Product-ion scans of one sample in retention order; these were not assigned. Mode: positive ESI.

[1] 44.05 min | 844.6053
184.0849 (3), 227.2518 (5), 228.0988 (2), 283.1879 (6), 480.4527 (2), 481.5659 (5), 482.5247 (3), 488.3969 (4), 516.3422 (2), 549.7322 (2), 562.8419 (3), 584.8019 (8), 658.9691 (2), 659.8749 (99), 661.7006 (2), 690.7152 (11), 698.9050 (8), 724.7565 (5), 730.7953 (20), 732.9580 (5), 746.9218 (3), 753.6852 (3), 754.5024 (3), 757.7705 (2), 759.8020 (3), 768.9120 (3), 781.1550 (3), 783.9091 (2), 784.9038 (3), 785.8931 (5), 786.9684 (4), 808.9968 (6), 810.9526 (25), 826.9043 (100), 827.9796 (7), 835.9241 (4)

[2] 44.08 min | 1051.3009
700.5897 (21), 714.4602 (36), 755.9009 (33), 784.9412 (36), 791.6471 (33), 836.4132 (34), 847.8079 (40), 869.8584 (33), 882.1350 (24), 889.9965 (24), 890.8893 (23), 911.9235 (35), 921.9460 (22), 923.8961 (25), 931.9586 (65), 935.2737 (22), 939.0610 (26), 940.8549 (66), 951.5626 (55), 953.6689 (42), 955.7488 (28), 966.6475 (100), 969.4086 (29), 975.6957 (32), 988.5918 (52), 991.7687 (33), 992.4518 (24), 1000.1620 (39), 1009.1980 (48), 1010.0726 (34), 1017.0927 (24), 1019.0398 (50), 1021.8619 (38), 1033.1803 (48), 1034.0846 (91), 1035.1124 (25)

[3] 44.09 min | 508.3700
109.1040 (1), 123.1593 (1), 151.0468 (2), 152.0169 (1), 253.1373 (1), 315.9651 (1), 410.4513 (1), 419.4993 (1), 433.7123 (1), 437.9053 (1), 449.6837 (2), 451.5196 (1), 460.7564 (1), 461.7558 (2), 462.7148 (5), 464.5262 (1), 466.2834 (1), 471.6641 (2), 475.4912 (2), 476.6906 (2), 489.6744 (16), 490.6564 (100), 491.5945 (10)

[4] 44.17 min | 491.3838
109.1424 (2), 137.1811 (2), 191.1563 (2), 221.2528 (2), 235.1022 (2), 295.3094 (2), 333.3858 (2), 363.4478 (2), 403.4821 (2), 419.6812 (2), 430.3098 (2), 434.5057 (3), 444.7100 (2), 445.6675 (6), 454.6679 (1), 455.5383 (9), 459.7359 (3), 460.6539 (5), 462.8359 (2), 473.5714 (100), 474.4520 (12), 483.0538 (2)

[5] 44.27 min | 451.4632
123.1355 (44), 155.1907 (100), 165.2038 (13), 185.1731 (18), 207.2097 (4), 324.1700 (7), 339.7891 (5), 373.6506 (5), 376.6685 (14), 404.6912 (7), 409.9564 (9), 418.0539 (5), 423.4790 (11)

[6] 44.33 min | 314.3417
214.2639 (44), 217.2077 (100), 273.1756 (27), 279.0347 (78), 290.0607 (12), 297.7538 (83), 300.2710 (26)

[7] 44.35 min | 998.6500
331.3796 (4), 368.7780 (6), 475.4857 (5), 492.8130 (11), 493.9026 (25), 494.6812 (12), 600.8064 (7), 631.8070 (6), 645.5538 (9), 647.9155 (4), 650.8152 (4), 662.8113 (4), 712.9403 (7), 730.3800 (7), 742.7001 (8), 800.9104 (4), 812.7966 (4), 818.9905 (4), 824.9874 (5), 827.4745 (5), 836.8706 (13), 838.3982 (9), 858.7042 (10), 877.5795 (8), 878.8380 (45), 895.8109 (5), 904.4064 (4), 913.7507 (20), 924.8838 (5), 931.7386 (6), 939.2721 (11), 952.7062 (4), 962.9944 (10), 968.3350 (9), 980.8649 (100), 981.5706 (11)

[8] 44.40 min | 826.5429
184.0851 (88), 184.9303 (10), 314.6999 (7), 490.6005 (5), 507.5652 (5), 526.7202 (5), 544.5944 (5), 550.2480 (4), 555.5936 (5), 582.6467 (5), 584.6339 (8), 641.7102 (56), 671.0769 (10), 703.0240 (5), 703.9177 (4), 714.9652 (11), 724.7123 (8), 725.8396 (7), 730.8213 (4), 738.8044 (4), 739.7555 (14), 741.8752 (9), 750.8815 (5), 752.7811 (5), 764.0231 (9), 766.7471 (14), 767.8390 (20), 768.9033 (17), 783.8087 (7), 790.8281 (5), 793.9384 (4), 808.2356 (14), 808.9794 (100), 809.7952 (11), 815.4867 (4), 818.2957 (5)

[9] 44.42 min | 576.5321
197.2293 (18), 339.4148 (13), 352.4199 (97), 353.4219 (9), 447.7586 (14), 463.6949 (18), 516.7072 (19), 517.7456 (23), 518.6989 (27), 519.7136 (15), 520.7111 (9), 531.6936 (10), 539.8083 (6), 540.7867 (13), 543.8074 (8), 544.7689 (7), 557.6865 (41), 558.6752 (100), 559.5459 (40)

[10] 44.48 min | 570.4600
102.0913 (1), 123.1169 (44), 124.1202 (18), 241.1436 (2), 242.1465 (1), 311.2944 (5), 312.2976 (8), 313.3000 (1), 328.3210 (4), 329.3245 (7), 368.3524 (45), 369.3557 (100), 370.3587 (28), 394.3677 (2), 395.3715 (5), 396.3747 (1), 451.4341 (2), 570.4628 (42)

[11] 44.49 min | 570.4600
241.2519 (42), 284.3282 (26), 371.4392 (61), 513.7065 (15), 551.7747 (15), 552.6925 (100), 553.6038 (56)

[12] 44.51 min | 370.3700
111.1432 (6), 184.1239 (9), 195.1801 (13), 248.2915 (2), 249.2500 (3), 253.1281 (4), 267.3329 (14), 295.3152 (8), 301.2059 (12), 311.3028 (5), 328.0053 (2), 329.1484 (30), 338.4167 (3), 343.4178 (7), 353.3605 (100), 354.3133 (5), 362.4376 (4)

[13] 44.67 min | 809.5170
115.1059 (3), 133.0855 (4), 146.9815 (19), 184.0733 (100), 185.0770 (10), 227.2012 (7), 255.2320 (18), 283.2637 (15), 284.2669 (7), 311.2939 (5), 416.0981 (3), 541.4243 (7), 626.5233 (6), 648.3075 (3), 735.4230 (4)

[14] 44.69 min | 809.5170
184.2221 (24), 228.2852 (8), 283.3110 (45), 445.4268 (19), 453.3133 (11), 475.4216 (13), 481.4115 (27), 483.5427 (13), 496.5785 (12), 499.5472 (11), 553.4302 (10), 615.7023 (10), 620.1871 (8), 623.6633 (9), 624.6605 (17), 641.4070 (9), 659.6969 (13), 668.7917 (20), 673.6523 (8), 682.2004 (11), 722.2809 (9), 724.7734 (86), 735.6499 (11), 748.2452 (11), 748.8511 (9), 749.9423 (14), 750.7500 (98), 751.7114 (11), 765.7004 (9), 774.3297 (12), 778.2065 (20), 778.8524 (10), 791.0199 (13), 791.9464 (100), 792.8126 (20), 800.8691 (81)

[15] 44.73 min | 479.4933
140.1713 (100), 140.8788 (3), 377.2521 (1), 404.6595 (2), 406.4868 (3), 419.6791 (2), 421.4867 (2), 422.4791 (1), 423.4454 (8), 460.7515 (7)

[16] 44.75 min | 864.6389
227.2131 (73), 227.9862 (3), 255.2487 (100), 255.8522 (8), 387.4144 (1), 485.4235 (1), 487.4355 (5), 515.5693 (5), 531.5228 (2), 559.6149 (2), 805.7882 (2), 846.9889 (7), 847.8325 (33)

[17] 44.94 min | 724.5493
184.0901 (100), 335.3767 (8), 364.3846 (12), 386.4234 (1), 390.3966 (23), 391.4819 (2), 459.5513 (1), 541.5887 (10), 583.7528 (6), 600.7810 (1), 625.7854 (4), 626.7626 (1), 661.7458 (2), 664.8153 (2), 665.6327 (45), 666.7151 (3), 679.7688 (5), 705.8800 (3), 706.7798 (12), 707.8501 (3)

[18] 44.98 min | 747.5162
235.1026 (3), 337.6715 (7), 358.4164 (4), 427.4919 (2), 434.5173 (2), 451.4211 (4), 461.5241 (3), 483.7262 (6), 519.5245 (3), 547.6465 (5), 548.7097 (4), 553.9062 (2), 557.6550 (3), 562.8430 (10), 563.9194 (3), 564.8317 (11), 591.7397 (4), 601.7096 (5), 606.8509 (10), 615.6547 (3), 634.8055 (3), 635.6941 (3), 649.9152 (4), 672.2147 (3), 687.7338 (14), 688.6967 (100), 689.8007 (16), 698.8755 (7), 708.7933 (4), 711.8104 (5), 716.0736 (2), 720.4955 (5), 729.1249 (8), 729.7952 (46), 730.8251 (11), 739.2725 (3)

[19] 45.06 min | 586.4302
211.1609 (4), 320.3569 (13), 340.3759 (6), 405.7002 (4), 420.8563 (5), 444.7373 (4), 445.5314 (7), 473.6858 (10), 488.0697 (4), 488.7112 (4), 511.4280 (5), 513.6552 (6), 523.5714 (9), 526.7325 (10), 528.2026 (7), 528.9442 (5), 529.6920 (8), 530.6121 (37), 532.4963 (4), 535.6801 (4), 539.8700 (5), 540.9127 (7), 541.6248 (13), 544.5961 (6), 550.8071 (21), 551.7450 (6), 554.6923 (19), 567.9265 (23), 568.6819 (100), 569.5416 (63), 570.6299 (6)

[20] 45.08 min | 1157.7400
255.2987 (100), 299.3530 (2), 310.3741 (4), 359.4159 (4), 409.4627 (2), 516.9880 (3), 542.5903 (8), 543.7511 (2), 560.3195 (3), 585.5811 (2), 630.8315 (3), 645.6711 (2), 701.7740 (2), 708.7104 (2), 746.8494 (2), 777.7377 (3), 802.2719 (3), 805.5223 (2), 826.8622 (2), 836.8007 (2), 849.7767 (3), 886.5948 (3), 893.5289 (2), 902.2799 (4), 917.6599 (3), 921.1211 (2), 1026.1259 (3), 1036.8716 (3), 1046.1388 (3), 1070.7009 (2), 1083.9784 (3), 1094.9204 (2), 1105.5291 (5), 1129.1567 (3), 1139.9337 (11), 1141.0931 (34)

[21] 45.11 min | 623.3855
399.1350 (8), 455.1976 (59), 511.2603 (100), 567.3226 (24), 623.3842 (2)

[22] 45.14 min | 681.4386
184.1848 (35), 363.3789 (11), 407.4474 (6), 410.1648 (7), 419.4863 (14), 425.4853 (6), 431.4799 (6), 525.9559 (8), 551.6116 (7), 563.7759 (11), 569.0056 (15), 569.8104 (60), 579.6909 (7), 593.7672 (15), 605.6816 (10), 607.7628 (10), 617.8223 (12), 620.9385 (15), 621.9015 (17), 622.8550 (10), 623.7132 (17), 624.6853 (12), 625.6606 (45), 626.7542 (7), 634.0195 (6), 635.7358 (17), 636.7710 (13), 644.8329 (9), 645.8380 (7), 647.7726 (6), 648.8171 (9), 649.8701 (6), 662.7783 (37), 663.8865 (100), 664.8717 (21), 669.7187 (10)

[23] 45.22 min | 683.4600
311.3842 (15), 325.7433 (17), 390.4548 (12), 403.6613 (10), 463.3347 (18), 501.8407 (10), 512.6909 (13), 549.9200 (14), 552.8076 (40), 558.9366 (13), 563.7170 (14), 570.6845 (25), 571.6584 (18), 581.6401 (25), 589.7560 (10), 593.7021 (12), 594.9350 (20), 597.6895 (14), 607.6010 (29), 608.9662 (11), 623.7671 (56), 624.7365 (49), 625.7951 (51), 626.7697 (27), 627.7827 (32), 636.6586 (12), 637.6699 (20), 638.7465 (23), 639.6765 (21), 647.6897 (25), 648.7905 (18), 664.7940 (44), 665.7659 (100), 666.4918 (42), 668.8414 (17), 674.5753 (13)

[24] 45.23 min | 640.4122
199.1651 (6), 302.3128 (5), 311.1328 (6), 393.6515 (5), 412.4112 (6), 434.6638 (7), 450.8746 (6), 471.9351 (4), 484.7846 (8), 521.4650 (9), 527.3889 (7), 533.6125 (7), 535.4747 (6), 540.7434 (8), 541.8427 (5), 542.8088 (15), 550.8339 (9), 553.0503 (5), 559.7239 (12), 564.6776 (7), 566.9031 (6), 568.9655 (8), 576.8801 (5), 577.7227 (19), 580.6027 (15), 581.7774 (7), 582.8527 (30), 584.4930 (38), 595.0247 (8), 595.7164 (18), 596.7358 (7), 605.1560 (8), 621.8881 (9), 622.7714 (100), 623.6927 (80), 625.5752 (6)

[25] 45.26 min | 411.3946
97.1335 (2), 98.1063 (6), 109.1450 (3), 115.1485 (100), 127.1693 (7), 153.1738 (13), 154.0558 (2), 171.2182 (58), 185.2209 (60), 185.9214 (3), 200.2305 (38), 217.1932 (3), 243.2823 (20), 355.4342 (46), 380.7365 (2), 382.6584 (4), 383.6599 (8)

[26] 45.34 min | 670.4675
251.1559 (1), 341.2939 (1), 411.4452 (1), 413.4753 (9), 503.5210 (1), 515.5009 (3), 517.4818 (3), 519.5309 (12), 533.5231 (9), 607.5773 (10), 624.7508 (5), 625.6047 (100), 626.2379 (3), 652.7424 (1)

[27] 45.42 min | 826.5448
184.1665 (20), 544.3440 (4), 566.6989 (6), 574.7904 (4), 589.5652 (4), 595.5728 (10), 601.6370 (3), 641.7714 (23), 644.4658 (9), 645.6989 (3), 646.7642 (5), 670.2417 (6), 685.9136 (10), 692.9955 (4), 697.5762 (8), 703.8711 (3), 713.7443 (3), 714.6619 (4), 723.7911 (8), 724.8160 (5), 739.6636 (17), 741.8339 (32), 742.5859 (4), 749.6821 (5), 751.0159 (7), 752.0597 (5), 764.8978 (5), 765.8513 (3), 766.9149 (5), 767.8148 (7), 773.6387 (3), 775.9008 (3), 790.6562 (12), 792.7073 (9), 808.8431 (100), 809.8495 (4)

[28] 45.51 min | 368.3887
111.1093 (30), 132.9857 (16), 164.0748 (21), 186.2270 (20), 214.2704 (58), 272.0934 (21), 285.3463 (61), 308.2498 (54), 322.3434 (28), 327.3367 (42), 351.2198 (100), 351.8746 (25)

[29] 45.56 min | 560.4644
138.1564 (9), 251.2433 (10), 280.2177 (2), 320.2548 (1), 363.4105 (92), 421.0532 (1), 421.6922 (4), 430.7594 (2), 443.4511 (2), 448.5190 (93), 458.7612 (1), 459.5560 (2), 460.9540 (2), 464.5421 (1), 473.7409 (1), 474.7294 (1), 476.5600 (17), 477.6671 (2), 483.5034 (2), 497.5522 (2), 498.7377 (2), 500.5604 (21), 501.6600 (32), 503.5395 (10), 504.4158 (9), 505.2511 (5), 513.7054 (1), 515.4806 (11), 518.9424 (2), 523.8434 (2), 524.9951 (2), 525.7090 (2), 530.6903 (2), 541.7628 (23), 542.6332 (100), 543.6219 (24)

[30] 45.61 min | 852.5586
184.1635 (10), 255.1402 (10), 287.1130 (100), 341.1926 (9), 435.5099 (6), 561.9898 (6), 569.4963 (14), 575.7545 (8), 589.8108 (18), 603.0481 (7), 610.7460 (7), 615.8140 (5), 624.6642 (8), 635.6368 (7), 658.6451 (9), 666.8762 (7), 667.8838 (16), 680.7876 (5), 712.1013 (7), 714.7726 (11), 750.8571 (5), 765.9202 (17), 775.8822 (9), 779.0637 (7), 790.4097 (11), 792.0651 (8), 793.6514 (52), 803.9698 (6), 807.9545 (12), 816.9269 (9), 817.8524 (11), 820.7609 (13), 834.2383 (6), 834.9371 (69), 835.7401 (28), 843.8595 (8)

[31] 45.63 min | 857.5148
203.2511 (1), 265.1421 (2), 283.1374 (100), 283.8379 (11), 575.7056 (52), 593.5223 (1), 597.7483 (76), 598.9176 (1), 603.5579 (1), 615.7528 (9), 621.5728 (1), 672.8217 (2), 695.8108 (1), 839.9169 (2)

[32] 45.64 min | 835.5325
356.4109 (13), 357.2841 (34), 358.2811 (16), 455.4146 (15), 473.4637 (41), 479.4847 (32), 480.6762 (19), 481.4889 (72), 497.5641 (21), 499.5139 (33), 549.7943 (24), 553.4855 (16), 575.7564 (46), 581.5055 (23), 599.7739 (13), 633.7120 (27), 680.7708 (16), 720.7827 (23), 733.6754 (12), 747.5549 (12), 748.8739 (61), 750.7550 (55), 759.9800 (18), 761.7368 (24), 772.8362 (14), 775.8839 (23), 776.9351 (89), 778.0004 (14), 799.8219 (20), 801.9160 (13), 806.6149 (15), 817.0914 (24), 817.8868 (100), 819.2665 (19), 827.4076 (13), 828.6163 (16)

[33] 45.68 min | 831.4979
265.2020 (2), 283.1102 (100), 283.9826 (3), 415.3717 (2), 549.7292 (41), 571.6694 (52), 575.4587 (2), 577.4788 (1), 589.6661 (6), 646.7806 (2), 746.7935 (1), 771.8634 (1), 785.8967 (1), 813.8186 (5)

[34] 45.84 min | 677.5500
124.9997 (2), 184.0732 (100), 185.0768 (27), 186.0776 (11)

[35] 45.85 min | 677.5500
184.1608 (100), 185.1419 (32), 186.1541 (10), 621.6918 (2), 658.8063 (7), 659.7697 (19)

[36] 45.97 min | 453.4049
96.0993 (13), 380.4065 (100), 381.0728 (5), 397.4355 (21), 425.6931 (2), 436.5151 (4)

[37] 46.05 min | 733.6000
184.0986 (100), 185.1301 (11), 368.8151 (5), 394.7285 (4), 447.0106 (3), 455.4626 (4), 457.6638 (3), 461.4821 (3), 473.9426 (3), 480.7916 (5), 521.5601 (3), 532.0554 (3), 547.6248 (3), 548.6503 (28), 591.7717 (5), 592.7285 (49), 619.6232 (3), 620.9404 (8), 635.8454 (3), 653.7179 (3), 657.7079 (13), 670.2559 (3), 674.3457 (7), 675.7523 (43), 678.7031 (7), 687.6630 (9), 697.8512 (11), 701.8331 (7), 708.6095 (4), 709.5931 (4), 714.8921 (5), 715.8035 (29), 716.8884 (20), 721.3164 (4), 722.4169 (8), 724.9530 (4)

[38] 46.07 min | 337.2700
95.1084 (65), 109.1476 (100), 133.1472 (33), 137.1768 (60), 139.1622 (14), 141.1727 (19), 155.1411 (12), 183.2179 (13), 191.2006 (16), 246.1624 (19), 277.3433 (24), 279.3506 (11), 318.9182 (19)

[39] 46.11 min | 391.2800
113.1376 (34), 137.1424 (2), 149.0755 (74), 149.8249 (5), 167.0918 (18), 167.8513 (2), 251.1337 (3), 261.2726 (18), 262.1951 (1), 279.2380 (100), 280.1155 (3), 306.3630 (2), 349.3155 (1), 374.4449 (2)

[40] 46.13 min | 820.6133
359.4275 (1), 381.3803 (1), 409.4366 (2), 425.4247 (2), 453.4403 (1), 459.3956 (6), 460.4207 (3), 471.5691 (1), 481.3984 (12), 482.3848 (14), 487.5386 (6), 515.5577 (7), 531.5577 (2), 593.5974 (2), 621.5880 (1), 635.7909 (1), 760.9249 (1), 802.1591 (4), 803.0482 (19), 803.8442 (100)

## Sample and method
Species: Homo sapiens
Mass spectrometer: LTQ Orbitrap Velos
Preparation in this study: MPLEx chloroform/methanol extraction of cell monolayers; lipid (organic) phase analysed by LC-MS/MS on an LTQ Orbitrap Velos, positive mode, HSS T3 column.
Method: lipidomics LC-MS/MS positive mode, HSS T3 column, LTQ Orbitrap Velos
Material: primary human airway epithelial cells
Time: 24 h
Treatment: mock infection
Data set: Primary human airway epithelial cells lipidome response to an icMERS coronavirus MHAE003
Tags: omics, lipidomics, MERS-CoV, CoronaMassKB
